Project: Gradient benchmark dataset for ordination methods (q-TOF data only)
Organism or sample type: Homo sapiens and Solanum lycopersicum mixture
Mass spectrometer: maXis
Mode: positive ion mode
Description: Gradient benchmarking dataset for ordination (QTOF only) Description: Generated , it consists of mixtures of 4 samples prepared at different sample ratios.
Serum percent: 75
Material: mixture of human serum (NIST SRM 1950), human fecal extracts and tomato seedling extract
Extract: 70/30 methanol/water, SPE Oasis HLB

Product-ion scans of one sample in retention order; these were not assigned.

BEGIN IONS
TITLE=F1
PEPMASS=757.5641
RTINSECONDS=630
403.2726 3
402.2689 24
401.2653 100
380.2844 6
379.2822 23
END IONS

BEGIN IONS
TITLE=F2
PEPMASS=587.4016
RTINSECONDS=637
558.0168 8
417.2307 17
399.2217 19
398.2577 22
376.2237 15
375.2223 62
361.1998 9
357.2121 23
333.2137 10
219.0190 13
218.1238 54
209.1193 100
188.1114 10
113.0599 15
END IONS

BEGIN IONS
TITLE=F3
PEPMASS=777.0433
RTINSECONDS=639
402.2694 15
401.2657 100
398.7599 6
398.2581 12
218.1251 4
209.1196 5
END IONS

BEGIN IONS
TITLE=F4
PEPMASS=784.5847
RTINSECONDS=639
406.3015 5
405.2971 21
404.2745 4
403.2715 23
402.2690 53
401.2652 100
125.0203 3
END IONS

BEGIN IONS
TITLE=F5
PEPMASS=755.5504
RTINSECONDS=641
405.2961 3
403.2751 3
402.2694 22
401.2659 100
378.2697 7
377.2653 29
374.3032 2
184.0707 2
125.0221 3
END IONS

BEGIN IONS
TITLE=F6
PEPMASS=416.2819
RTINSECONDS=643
400.2981 6
246.1174 8
218.0863 5
205.1229 8
204.0668 7
166.0916 7
165.0909 100
164.0839 15
154.0489 7
152.0349 14
149.0983 6
137.0949 11
136.0381 20
109.1008 7
END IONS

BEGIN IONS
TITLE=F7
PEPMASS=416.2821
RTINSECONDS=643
400.2960 5
205.1203 8
204.0646 6
191.1100 5
177.0933 5
166.0951 4
165.0906 100
164.0827 17
163.1107 4
152.0335 18
137.0963 7
136.0397 22
121.0992 5
108.0463 4
END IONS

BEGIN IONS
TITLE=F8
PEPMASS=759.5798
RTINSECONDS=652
406.3007 18
405.2974 100
402.2698 3
401.2654 7
379.2801 11
378.2691 7
377.2655 36
184.0733 2
END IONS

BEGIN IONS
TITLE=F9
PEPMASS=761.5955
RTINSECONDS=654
407.3055 4
406.3009 27
405.2970 100
402.2688 6
401.2668 4
380.2844 6
379.2809 24
378.2705 5
377.2662 19
184.0746 3
END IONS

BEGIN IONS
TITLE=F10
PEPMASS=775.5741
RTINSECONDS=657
421.2887 4
420.2799 28
419.2762 100
419.1213 3
401.2675 3
380.2831 6
379.2813 26
377.2674 5
359.2581 3
184.0699 4
END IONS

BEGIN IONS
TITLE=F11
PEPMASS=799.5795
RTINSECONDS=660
421.2853 3
420.2815 23
419.2764 100
405.2860 2
404.2845 9
403.2814 35
401.2702 2
359.2540 4
END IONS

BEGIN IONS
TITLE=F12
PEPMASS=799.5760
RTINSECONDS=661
421.2830 4
420.2797 25
419.2760 100
404.2823 9
403.2818 36
359.2570 3
END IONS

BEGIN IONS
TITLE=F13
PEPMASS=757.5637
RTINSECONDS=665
405.2888 3
404.2856 25
403.2814 100
378.2690 10
377.2660 51
184.0709 2
END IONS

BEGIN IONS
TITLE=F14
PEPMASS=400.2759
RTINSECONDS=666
377.2378 66
360.2299 51
359.2267 100
210.1273 46
198.1266 27
189.1226 34
180.1171 31
177.0087 31
145.1023 34
135.1186 28
133.9763 28
121.1033 29
115.9645 26
91.0573 27
END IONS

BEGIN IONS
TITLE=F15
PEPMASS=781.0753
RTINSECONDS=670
404.2851 15
403.2816 100
401.2762 4
400.7755 12
400.2739 24
321.2777 2
219.1327 4
210.1275 8
END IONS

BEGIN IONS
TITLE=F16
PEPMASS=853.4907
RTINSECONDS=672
439.2145 39
438.2230 27
437.2188 100
435.2010 11
403.2804 25
377.1993 12
375.1982 8
374.1999 16
349.2005 16
339.1100 11
335.1868 11
303.2697 8
283.0453 11
269.0327 7
END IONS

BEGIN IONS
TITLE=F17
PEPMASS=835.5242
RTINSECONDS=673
574.4994 7
573.4874 10
456.2250 6
455.2109 8
420.2521 22
419.2461 100
403.2817 8
402.2385 25
401.2358 98
378.2365 13
377.2358 47
360.2312 16
359.2233 78
277.2511 7
END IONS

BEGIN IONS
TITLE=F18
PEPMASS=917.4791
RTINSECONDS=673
565.1758 10
539.1594 42
520.1776 40
519.1702 100
515.1354 20
501.1632 11
453.1728 12
449.1264 28
419.2431 16
417.1409 28
403.2796 27
401.2364 17
359.2271 18
304.9247 10
END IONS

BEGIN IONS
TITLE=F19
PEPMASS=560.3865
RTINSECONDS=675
411.2026 15
309.1739 8
295.2641 24
278.2545 21
277.2517 100
209.0846 14
199.0402 11
197.0472 15
187.0273 13
183.0312 21
181.0488 8
173.0098 19
113.0595 21
95.0502 14
END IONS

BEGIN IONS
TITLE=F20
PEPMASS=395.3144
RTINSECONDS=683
395.3121 26
393.2783 23
392.2768 9
375.2702 6
313.1643 5
199.0325 5
181.0533 9
174.9934 8
138.0497 9
137.0441 24
136.0393 100
108.0452 22
95.0824 9
80.0499 8
END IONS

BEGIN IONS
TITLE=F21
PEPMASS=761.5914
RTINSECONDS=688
405.2930 2
404.2861 27
403.2812 100
401.2598 2
400.2525 12
399.2510 13
382.3013 8
381.2964 32
184.0730 8
END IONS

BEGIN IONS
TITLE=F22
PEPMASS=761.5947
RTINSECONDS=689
405.2922 5
404.2863 24
403.2806 100
403.2095 2
401.2596 3
400.2515 9
399.2492 7
382.3007 8
381.2968 32
184.0728 5
END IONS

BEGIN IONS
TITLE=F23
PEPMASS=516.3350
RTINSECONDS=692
374.2503 9
257.2507 6
239.0751 8
238.0722 40
197.0775 13
196.0574 17
179.0538 9
178.0489 100
165.1687 9
160.0396 86
147.1151 7
134.0601 58
132.0434 14
97.1036 7
END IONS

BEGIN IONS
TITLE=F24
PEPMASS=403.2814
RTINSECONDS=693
403.2810 100
373.9760 2
322.2806 5
321.2762 12
313.1995 2
197.0807 3
165.0970 3
148.9616 5
125.0196 3
123.9641 3
116.9723 4
115.9630 5
113.0590 13
95.0513 3
END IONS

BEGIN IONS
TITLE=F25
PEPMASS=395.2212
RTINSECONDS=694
199.0239 29
199.0001 28
191.0018 22
189.0042 64
185.0102 21
181.0505 20
177.0036 23
176.9854 20
174.9910 100
173.0110 29
148.9620 20
142.9989 18
130.9989 22
116.9825 21
END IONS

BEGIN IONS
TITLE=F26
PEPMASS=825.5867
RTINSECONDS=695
446.2982 16
446.2652 7
445.2923 95
441.2489 4
405.2874 5
404.2809 21
403.2808 100
403.1985 5
386.2757 8
385.2689 20
303.2656 7
301.2481 5
253.1069 5
125.0200 8
END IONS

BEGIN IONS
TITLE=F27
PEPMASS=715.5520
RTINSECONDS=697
405.2878 2
404.2869 21
403.2810 74
336.2592 17
335.2543 100
177.0546 4
145.0276 2
125.0168 2
END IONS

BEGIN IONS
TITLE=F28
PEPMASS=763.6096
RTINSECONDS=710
408.3144 9
407.3124 42
381.2912 3
380.2840 23
379.2805 100
END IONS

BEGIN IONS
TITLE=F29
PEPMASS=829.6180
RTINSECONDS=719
449.3087 6
448.3147 19
447.3075 100
443.2746 5
406.2961 6
405.2970 24
403.2722 2
266.1732 3
END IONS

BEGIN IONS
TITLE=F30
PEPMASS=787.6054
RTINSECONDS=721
447.3027 3
407.3061 6
406.3009 21
405.2983 100
403.2768 3
365.1560 3
266.1649 4
250.1758 9
237.1090 2
185.0740 3
184.0720 31
178.1198 3
END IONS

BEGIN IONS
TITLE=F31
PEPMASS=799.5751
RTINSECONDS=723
449.3134 6
448.3105 30
447.3081 100
447.2398 4
405.2941 2
387.2811 3
376.2473 3
375.2486 17
184.0749 3
END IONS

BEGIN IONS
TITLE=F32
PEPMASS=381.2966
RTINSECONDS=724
205.0181 22
203.0196 47
199.0261 26
190.9995 46
189.0062 100
187.0061 30
185.0101 52
176.9852 27
174.9886 52
171.0293 23
170.9954 42
169.0113 25
153.0194 22
130.9992 22
END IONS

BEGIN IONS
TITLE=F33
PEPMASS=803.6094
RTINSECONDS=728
422.2926 27
421.2916 100
421.2330 4
419.2766 10
407.2934 4
406.2975 32
405.2965 96
361.2705 4
283.9997 4
231.1127 3
185.0753 4
184.0821 6
147.0836 4
133.1022 3
END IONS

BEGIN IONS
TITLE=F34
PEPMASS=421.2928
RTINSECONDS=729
213.0455 13
202.9983 10
199.0238 8
193.0506 9
192.1082 14
191.1067 49
178.0933 14
177.0888 67
163.0773 17
153.0172 13
138.0629 11
137.0602 100
136.0328 8
109.0643 8
END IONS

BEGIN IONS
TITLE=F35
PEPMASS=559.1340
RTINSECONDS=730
559.1312 100
358.0711 3
357.0677 7
356.0695 3
301.0611 5
300.0589 3
299.0626 4
287.0068 3
286.0117 2
285.0096 3
227.0417 5
226.0443 4
225.0493 5
223.0634 3
END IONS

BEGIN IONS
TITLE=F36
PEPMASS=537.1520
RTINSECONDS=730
357.0676 12
356.0689 34
355.0700 98
303.0190 12
301.0598 12
300.0620 16
299.0611 81
286.0095 27
285.0093 100
281.0517 18
266.9989 24
226.0435 16
225.0415 85
223.0630 66
END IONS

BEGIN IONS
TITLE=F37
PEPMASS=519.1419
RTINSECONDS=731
359.0252 7
346.9727 6
344.9719 29
301.0597 15
300.0626 19
299.0609 100
283.0328 10
281.0527 25
239.0948 10
225.0503 14
168.0538 6
167.0537 27
149.0450 20
123.0444 6
END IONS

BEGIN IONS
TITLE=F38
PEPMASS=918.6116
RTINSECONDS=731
901.5926 3
882.5905 4
509.3086 6
508.3093 9
492.2986 6
491.3004 35
490.2952 100
357.2827 4
338.2582 9
337.2541 26
319.2419 6
236.0860 4
227.1407 6
199.1502 4
END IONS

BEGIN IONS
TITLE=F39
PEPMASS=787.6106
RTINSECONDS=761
525.5038 4
524.5044 7
423.3077 11
407.2931 4
406.3003 18
405.2978 100
378.2935 3
323.2838 2
312.2934 2
185.0734 6
184.0739 79
125.0209 3
117.0928 2
86.0963 4
END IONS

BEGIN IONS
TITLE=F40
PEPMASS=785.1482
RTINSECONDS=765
785.1457 29
525.5024 3
524.5024 4
464.2789 6
270.2778 4
192.0783 3
186.0809 3
185.0775 9
184.0722 100
END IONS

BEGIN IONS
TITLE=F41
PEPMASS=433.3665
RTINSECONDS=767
415.3543 4
197.0962 3
191.1070 10
177.0972 6
166.0791 4
165.0916 6
152.0773 14
151.0750 100
150.0663 5
123.0498 3
121.0829 4
120.0785 19
END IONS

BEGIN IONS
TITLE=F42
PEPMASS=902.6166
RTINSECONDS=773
885.5799 4
848.5759 5
494.3209 6
493.3163 38
492.3120 100
492.2130 5
357.2781 15
340.2745 4
339.2715 20
330.1653 4
321.2609 5
304.1748 4
202.1698 4
175.1490 9
END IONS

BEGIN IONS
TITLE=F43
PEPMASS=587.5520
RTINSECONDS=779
587.5498 100
585.3784 4
558.0172 15
455.9927 4
253.0779 3
228.0964 4
175.1097 3
123.0413 3
END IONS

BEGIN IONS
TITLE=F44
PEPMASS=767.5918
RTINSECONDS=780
765.4841 3
409.3253 13
359.2782 4
358.2806 22
357.2775 100
339.2731 4
261.1875 4
247.1687 2
229.1984 2
219.1864 3
203.1786 3
184.0756 5
163.1133 2
135.1144 2
END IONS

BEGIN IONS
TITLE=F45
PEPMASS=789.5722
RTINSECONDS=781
789.5629 55
787.5300 9
397.2755 6
397.2234 4
295.1527 4
185.0752 5
184.0731 100
123.0434 4
END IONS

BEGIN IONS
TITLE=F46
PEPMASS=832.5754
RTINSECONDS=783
673.4949 11
672.4977 25
654.4821 7
576.5015 17
575.5013 69
423.3236 11
422.3252 31
404.3155 8
360.2230 10
314.2761 17
313.2733 100
280.2593 14
262.2530 20
184.0749 14
END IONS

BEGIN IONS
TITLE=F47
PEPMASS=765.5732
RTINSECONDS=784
731.5542 12
730.5557 10
729.5325 7
373.2658 22
358.2809 12
357.2776 55
356.2664 17
355.2608 100
337.2503 8
319.2504 7
309.2550 27
245.1525 10
184.0743 31
149.1321 7
END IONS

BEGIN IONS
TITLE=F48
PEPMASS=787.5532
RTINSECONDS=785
787.5457 32
460.2412 2
395.2444 4
362.3030 4
185.0729 5
184.0737 100
86.0964 4
END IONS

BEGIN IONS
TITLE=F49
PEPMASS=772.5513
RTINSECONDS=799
772.5549 7
438.1924 3
381.3162 4
363.3076 26
363.2674 3
362.3057 100
315.2664 4
314.2771 7
313.2717 15
184.0739 33
175.0848 4
142.0809 5
END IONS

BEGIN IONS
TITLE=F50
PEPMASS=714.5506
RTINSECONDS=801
534.4850 17
517.4853 5
516.4815 10
293.2062 6
281.2668 8
280.2592 12
263.2552 31
262.2534 100
250.2515 11
233.2189 6
223.0854 5
184.0719 6
155.0664 4
121.1059 5
END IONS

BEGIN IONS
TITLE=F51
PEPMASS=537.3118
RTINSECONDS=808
537.3062 77
407.2099 4
311.2952 63
311.2355 6
309.2837 4
307.1150 5
302.3126 7
284.2931 76
283.2618 61
282.2802 10
274.2714 4
257.2661 5
256.2610 100
88.0763 6
END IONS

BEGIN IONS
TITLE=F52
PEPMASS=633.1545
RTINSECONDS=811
633.1522 100
361.0325 3
359.0224 3
358.0661 4
357.0741 9
356.0681 7
355.0724 6
300.0611 7
299.0619 4
285.0114 6
225.0567 5
224.0632 5
223.0666 3
167.0542 3
END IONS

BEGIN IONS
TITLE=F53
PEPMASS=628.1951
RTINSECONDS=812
371.0996 12
359.0292 31
357.0695 18
356.0708 37
355.0699 100
300.0618 10
299.0611 51
286.0099 11
285.0106 52
281.0494 16
225.0429 43
224.0653 17
223.0636 51
167.0532 9
END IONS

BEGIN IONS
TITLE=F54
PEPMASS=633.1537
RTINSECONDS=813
633.1499 100
361.0263 3
358.0670 5
357.0684 10
356.0689 3
355.0701 4
301.0582 5
299.0634 3
287.0060 4
286.0089 3
285.0082 5
227.0386 4
225.0442 4
223.0633 6
END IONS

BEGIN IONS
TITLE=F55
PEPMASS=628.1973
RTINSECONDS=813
371.0992 13
359.0266 31
357.0674 20
356.0687 39
355.0688 100
301.0590 11
300.0621 16
299.0619 64
286.0103 12
285.0097 60
281.0503 11
225.0425 38
224.0636 14
223.0629 72
END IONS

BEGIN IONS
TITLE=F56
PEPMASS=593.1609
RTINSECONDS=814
418.9953 18
357.0641 14
356.0717 24
355.0688 69
344.9751 10
303.0203 13
300.0615 16
299.0596 48
286.0095 22
285.0096 100
266.9998 19
239.0938 43
167.0549 34
149.0427 17
END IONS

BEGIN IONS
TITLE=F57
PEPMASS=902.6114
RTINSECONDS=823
848.5963 3
511.3312 3
510.3148 3
510.2594 3
494.3173 6
493.3121 28
492.3119 100
490.2948 5
382.1995 4
357.2716 5
339.2680 15
321.2549 6
229.1572 4
215.1771 4
END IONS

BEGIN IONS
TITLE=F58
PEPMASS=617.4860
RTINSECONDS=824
615.4506 29
558.0134 64
540.0078 100
477.9901 65
475.9989 55
455.9989 20
415.9659 29
413.9700 40
395.9641 21
339.2515 74
336.2198 26
335.2207 48
331.9440 22
251.1018 19
END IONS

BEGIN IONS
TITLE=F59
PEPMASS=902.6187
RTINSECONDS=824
884.6033 3
866.5950 3
848.5867 2
510.3242 5
494.3206 6
493.3159 32
492.3109 100
490.2993 3
382.2048 2
357.2799 8
340.2667 3
339.2660 14
321.2574 7
215.1816 3
END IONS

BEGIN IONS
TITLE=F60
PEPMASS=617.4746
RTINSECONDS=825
617.4742 100
558.0192 21
540.0046 65
477.9870 43
415.9659 10
413.9705 9
411.9872 9
351.9605 12
339.2471 38
335.2240 21
329.9677 10
311.9428 9
289.9426 9
248.9789 9
END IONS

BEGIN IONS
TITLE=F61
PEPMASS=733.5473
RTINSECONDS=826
733.5449 100
194.9993 6
185.0765 9
184.0724 48
175.1215 4
144.0787 5
END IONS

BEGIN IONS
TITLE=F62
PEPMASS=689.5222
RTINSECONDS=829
689.5135 100
687.4426 8
686.4509 7
575.4926 9
449.0870 4
435.2837 5
433.2614 4
391.1925 5
380.2320 4
313.1812 4
295.1482 4
184.0806 5
149.0920 5
109.1028 5
END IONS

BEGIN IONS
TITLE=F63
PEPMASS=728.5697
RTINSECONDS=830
686.4374 5
685.4337 15
613.4813 8
548.5027 7
530.4932 11
277.2695 14
276.2694 49
272.2635 8
264.2604 6
259.2434 12
253.1014 5
185.0733 9
184.0724 100
91.0532 5
END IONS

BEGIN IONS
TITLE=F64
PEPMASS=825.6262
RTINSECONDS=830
753.5662 4
415.3100 3
399.3148 9
398.3153 25
397.3090 100
380.2991 3
379.2994 6
358.2779 3
357.2778 21
315.2328 3
275.2011 3
253.1977 3
213.1683 3
181.1190 3
END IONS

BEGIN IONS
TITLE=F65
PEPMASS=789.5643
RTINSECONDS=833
789.5624 100
619.5160 3
415.2763 6
398.2743 4
397.2642 5
389.2494 4
358.2823 4
219.1342 4
185.0757 6
184.0729 75
184.0461 6
169.1064 3
END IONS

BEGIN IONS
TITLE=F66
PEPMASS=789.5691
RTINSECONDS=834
789.5630 100
415.2789 6
398.2740 2
397.2669 5
359.2847 1
358.2945 1
184.0736 20
158.0811 1
123.0197 1
END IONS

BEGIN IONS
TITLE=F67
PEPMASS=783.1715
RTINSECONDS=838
783.1621 33
715.5581 4
617.4713 5
362.2955 4
358.2745 16
357.2749 29
356.0772 7
351.1388 4
301.0623 4
299.0645 4
229.1911 4
185.0764 4
184.0736 100
184.0460 6
END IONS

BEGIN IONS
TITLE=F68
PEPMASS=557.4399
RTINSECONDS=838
557.4396 100
311.2874 7
251.1846 5
196.1708 7
182.1047 5
175.0769 5
123.0445 9
END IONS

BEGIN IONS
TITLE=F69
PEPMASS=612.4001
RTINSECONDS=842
612.3977 36
556.3388 25
545.3331 9
544.3561 13
496.2954 7
299.0581 9
250.1088 30
196.0658 22
196.0458 6
194.0431 7
182.0492 100
123.1145 7
111.0806 7
95.0821 6
END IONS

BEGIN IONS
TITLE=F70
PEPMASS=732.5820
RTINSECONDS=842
713.4799 7
415.3008 22
414.3004 68
340.2690 8
339.2682 32
322.2595 7
321.2567 12
306.2019 8
215.1768 15
185.0770 9
184.0728 100
158.0816 9
149.1267 7
95.0864 7
END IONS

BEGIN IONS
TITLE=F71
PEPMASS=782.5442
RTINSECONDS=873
599.5008 7
466.2991 6
465.2850 23
464.2829 64
368.1894 6
354.1678 5
339.2758 12
302.1403 7
248.0976 5
229.1574 6
215.1843 6
211.1443 5
208.0630 8
184.0732 100
END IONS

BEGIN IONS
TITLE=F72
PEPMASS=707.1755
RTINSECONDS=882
707.1693 100
597.4680 6
551.3425 7
373.1024 5
358.0628 6
357.0632 13
356.0818 7
355.0609 8
301.0593 6
225.0640 7
224.0634 5
223.0696 7
184.8883 5
184.0725 25
END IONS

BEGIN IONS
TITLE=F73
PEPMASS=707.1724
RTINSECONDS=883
707.1692 100
361.0258 6
359.0287 4
358.0703 4
357.0672 13
356.0688 6
355.0690 7
301.0600 6
299.0616 6
287.0052 3
225.0526 4
224.0643 5
223.0636 8
184.0723 5
END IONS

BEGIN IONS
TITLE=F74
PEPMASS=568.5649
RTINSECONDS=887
568.5663 68
313.3268 15
312.3245 53
311.2945 67
310.3072 13
302.3083 9
285.2950 26
284.2953 100
283.2626 36
282.2829 19
279.1519 4
237.1109 4
88.0723 6
END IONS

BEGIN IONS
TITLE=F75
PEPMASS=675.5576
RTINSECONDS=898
673.4974 12
377.2592 12
358.2785 31
357.2776 100
355.2581 11
339.2668 12
247.1702 16
221.1502 9
215.1769 12
207.1391 9
184.0733 59
149.1345 9
147.1181 8
135.1165 9
END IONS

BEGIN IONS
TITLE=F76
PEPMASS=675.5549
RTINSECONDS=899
673.5034 5
358.2854 16
357.2767 100
355.2616 7
339.2707 9
275.2000 12
261.1819 10
247.1677 7
235.1680 7
215.1776 16
195.1418 7
193.1214 8
184.0737 33
147.1177 7
END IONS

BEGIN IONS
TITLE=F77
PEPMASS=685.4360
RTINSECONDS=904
685.4388 100
655.4683 5
575.4991 9
573.4817 18
571.4668 6
317.2420 5
309.1862 5
261.2162 8
210.9967 5
203.1142 5
189.1330 8
164.1543 6
93.0713 4
END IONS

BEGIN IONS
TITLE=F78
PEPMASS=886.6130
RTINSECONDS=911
850.5927 5
496.3513 7
495.3284 33
494.3271 100
493.3123 6
492.3088 6
358.2834 4
357.2816 16
341.2745 12
323.2775 5
291.1974 4
236.0871 7
149.1340 5
117.0888 5
END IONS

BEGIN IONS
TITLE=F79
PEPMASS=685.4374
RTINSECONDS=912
685.4356 100
261.2202 1
END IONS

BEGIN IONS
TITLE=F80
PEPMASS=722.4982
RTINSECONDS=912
685.4373 100
664.4575 9
663.4498 16
608.3922 11
607.3906 22
596.4698 4
595.4720 7
552.3312 18
551.3274 31
496.2680 11
495.2645 40
439.2057 6
383.1348 4
134.9829 4
END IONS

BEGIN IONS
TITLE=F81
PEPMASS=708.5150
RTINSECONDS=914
665.4629 8
664.4608 22
663.4525 45
609.3959 9
608.3942 36
607.3911 79
553.3363 8
552.3309 39
551.3306 95
497.2764 6
496.2684 33
495.2654 100
440.2043 7
439.2034 25
END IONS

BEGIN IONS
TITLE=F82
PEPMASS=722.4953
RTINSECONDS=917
685.4357 100
664.4582 7
663.4531 14
609.4058 3
608.3923 13
607.3923 37
553.3339 3
552.3309 19
551.3276 53
497.2702 3
496.2674 18
495.2650 60
440.2042 3
439.2011 12
END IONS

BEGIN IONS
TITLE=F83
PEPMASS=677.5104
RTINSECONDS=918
677.5106 67
663.4523 32
608.3964 11
607.3884 66
590.4742 8
552.3312 8
551.3295 85
496.2733 18
495.2628 100
439.2024 28
436.2874 7
435.2795 10
375.2489 7
184.0712 12
END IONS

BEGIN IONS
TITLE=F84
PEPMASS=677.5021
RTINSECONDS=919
677.5042 57
663.4508 26
607.3923 54
590.4815 8
552.3343 10
551.3265 76
496.2713 12
495.2651 100
439.2007 24
435.2758 13
358.2831 8
357.2778 47
247.2401 8
184.0714 12
END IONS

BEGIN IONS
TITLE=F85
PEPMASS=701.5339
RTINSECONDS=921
701.5319 84
699.5396 7
698.5381 7
697.5318 2
495.2624 3
403.2648 4
402.2685 25
402.1938 2
401.2644 100
401.1771 2
324.2627 3
323.2619 6
184.0715 15
125.0231 6
END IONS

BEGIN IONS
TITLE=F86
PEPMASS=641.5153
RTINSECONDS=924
641.5105 100
603.4566 5
342.2502 5
341.2486 6
323.2522 9
209.0759 5
177.1353 4
173.1408 6
149.1323 5
END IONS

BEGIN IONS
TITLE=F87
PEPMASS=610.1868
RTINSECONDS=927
418.9956 23
357.0680 17
356.0696 35
355.0695 100
300.0547 9
299.0599 42
286.0067 15
285.0089 48
281.0485 19
266.9972 16
239.0946 69
221.0843 14
167.0555 36
149.0481 11
END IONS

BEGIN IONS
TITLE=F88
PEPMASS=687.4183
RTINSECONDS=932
685.4346 100
END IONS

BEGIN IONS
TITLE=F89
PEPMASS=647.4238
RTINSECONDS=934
647.4295 100
645.5400 6
645.4691 7
591.3359 5
587.4824 5
536.2879 6
535.2987 17
480.2374 9
479.2419 18
430.3799 16
424.1747 8
423.1769 12
367.1101 6
251.0513 6
END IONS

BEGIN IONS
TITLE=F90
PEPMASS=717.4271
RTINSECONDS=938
717.4260 15
715.5620 8
704.4171 10
703.4019 41
702.4044 79
687.4086 8
671.4117 17
670.4034 63
669.4047 100
498.2851 7
497.2771 20
481.2488 11
416.3047 15
402.2872 21
END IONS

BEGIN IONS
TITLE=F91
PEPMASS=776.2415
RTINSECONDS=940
429.0979 32
371.1012 38
361.0257 17
360.0291 21
359.0261 62
357.0622 19
356.0693 46
355.0692 100
300.0635 28
299.0618 49
297.0804 17
285.0117 36
225.0418 16
223.0623 66
END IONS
